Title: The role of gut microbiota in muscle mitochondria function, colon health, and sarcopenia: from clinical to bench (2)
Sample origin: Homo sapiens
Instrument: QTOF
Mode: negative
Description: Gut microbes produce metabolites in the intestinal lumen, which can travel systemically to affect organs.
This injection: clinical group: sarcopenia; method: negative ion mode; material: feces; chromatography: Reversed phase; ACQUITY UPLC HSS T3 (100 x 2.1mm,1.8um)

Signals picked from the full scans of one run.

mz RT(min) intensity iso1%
195.877 12.73 3.1e2 -
179.882 12.74 1.1e3 -
336.857 12.74 6.0e2 -
199.763 12.74 3.7e2 -
250.846 12.74 3.4e2 -
80.957 12.75 4.1e2 -
234.871 12.75 3.2e2 -
150.938 12.76 6.8e2 -
178.962 12.76 5.6e2 -
152.917 12.76 5.2e2 -
255.232 12.77 3.7e2 -
405.827 12.77 2.5e2 -
374.805 12.77 6.3e2 -
384.760 12.77 4.6e2 -
503.702 12.77 4.5e2 -
488.739 12.77 3.2e2 -
178.951 12.78 1.1e3 -
243.845 12.78 7.5e2 -
383.755 12.79 3.4e2 -
367.788 12.80 5.7e2 -
167.905 12.80 3.5e2 -
466.761 12.81 2.6e2 -
270.829 12.81 9.5e2 -
393.892 12.81 3.3e2 -
472.771 12.81 2.6e2 -
390.773 12.83 4.2e2 -
226.824 12.83 3.3e2 -
249.838 12.84 5.5e2 -
287.831 12.85 4.8e2 -
203.857 12.85 4.2e2 -
245.843 12.85 3.7e2 -
389.769 12.86 6.9e2 -
346.814 12.86 4.9e2 -
200.945 12.86 3.1e2 -
178.963 12.86 5.2e2 -
329.841 12.89 6.0e2 -
249.842 12.90 3.6e2 -
196.924 12.91 2.9e2 -
180.831 12.91 4.2e2 -
393.892 12.92 3.0e2 -
226.824 12.94 3.5e2 -
118.942 12.95 4.3e2 -
257.819 12.96 2.9e2 -
87.926 12.97 3.8e2 -
245.843 12.99 3.2e2 -
168.911 13.01 3.9e2 -
198.907 13.01 3.5e2 -
255.232 13.02 5.1e2 -
223.822 13.04 3.3e2 -
221.825 13.05 6.0e2 -
983.989 13.06 2.7e2 -
393.893 13.06 3.7e2 -
305.797 13.10 4.7e2 -
981.015 13.10 3.0e2 -
157.863 13.10 3.0e2 -
245.865 13.11 7.0e2 -
200.945 13.12 3.0e2 -
374.806 13.14 3.1e2 -
113.989 13.15 3.2e2 -
247.865 13.16 3.1e2 -
255.821 13.16 3.1e2 -
336.857 13.16 2.6e2 -
223.822 13.18 4.4e2 -
346.814 13.18 2.3e2 -
178.963 13.19 3.4e2 -
257.819 13.21 3.4e2 -
200.945 13.21 3.3e2 -
195.906 13.21 3.0e2 -
180.831 13.23 3.5e2 -
172.881 13.23 3.2e2 -
188.854 13.25 5.6e2 -
157.863 13.30 3.5e2 -
96.916 13.30 3.3e2 -
186.883 13.31 3.3e2 -
189.858 13.35 4.1e2 -
204.862 13.35 2.8e2 -
393.892 13.38 3.5e2 -
180.831 13.40 3.3e2 -
267.936 13.40 2.8e2 -
181.938 13.40 2.7e2 -
245.867 13.41 6.6e2 -
87.926 13.41 3.8e2 -
183.878 13.41 3.2e2 -
149.918 13.42 3.6e2 -
117.020 13.43 3.1e2 -
195.906 13.44 4.4e2 -
514.892 13.45 2.7e2 -
981.016 13.50 3.1e2 -
150.938 13.50 2.9e2 -
393.892 13.50 3.3e2 -
59.015 13.52 3.6e2 -
87.926 13.54 3.5e2 -
267.939 13.54 3.1e2 -
275.824 13.55 2.8e2 -
81.954 13.55 2.7e2 -
119.947 13.57 4.2e2 -
204.864 13.57 3.4e2 -
183.877 13.59 3.0e2 -
273.827 13.59 2.6e2 -
181.938 13.62 2.6e2 -
